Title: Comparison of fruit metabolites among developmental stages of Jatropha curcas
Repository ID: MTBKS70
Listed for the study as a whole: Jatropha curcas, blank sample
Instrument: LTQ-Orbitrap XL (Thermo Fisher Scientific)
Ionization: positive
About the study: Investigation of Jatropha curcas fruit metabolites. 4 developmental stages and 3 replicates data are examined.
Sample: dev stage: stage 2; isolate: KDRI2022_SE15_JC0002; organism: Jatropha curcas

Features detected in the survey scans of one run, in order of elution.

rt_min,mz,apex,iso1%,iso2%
15.81,318.202,1.1e5,-,-
15.81,298.055,9.0e4,-,-
15.84,246.145,1.2e5,-,-
15.87,307.081,2.9e5,15,-
15.87,276.155,2.1e5,-,-
15.87,160.133,2.0e5,-,-
15.87,271.060,1.7e5,-,-
15.87,496.203,1.1e5,-,-
15.87,180.136,1.0e5,-,-
15.87,741.202,8.5e4,43,-
15.87,151.039,8.1e4,-,-
15.90,357.003,6.9e4,-,-
15.94,346.197,5.1e5,17,-
15.94,342.213,2.5e5,32,-
15.94,235.144,2.1e5,-,-
15.94,761.213,1.9e5,36,-
15.94,376.171,9.1e4,-,-
15.94,1029.266,8.3e4,45,-
15.94,310.139,6.9e4,-,-
15.97,254.087,1.4e5,-,-
15.97,260.160,1.2e5,-,-
15.97,743.202,7.1e4,34,-
15.97,361.208,6.8e4,-,-
16.00,290.171,1.8e5,12,-
16.03,331.197,1.1e5,-,-
16.06,332.218,1.1e5,-,-
16.06,389.203,1.1e5,-,-
16.06,448.181,7.4e4,-,-
16.06,360.213,6.9e4,-,-
16.10,510.194,2.1e5,21,-
16.10,314.207,1.2e5,-,-
16.10,113.060,1.2e5,-,-
16.10,288.192,7.7e4,-,-
16.13,320.181,7.6e4,-,-
16.13,274.176,6.6e4,-,-
16.13,546.278,6.6e4,-,-
16.16,348.176,3.4e5,16,-
16.16,467.082,2.2e5,20,-
16.16,318.166,2.2e5,20,-
16.16,145.086,8.7e4,-,-
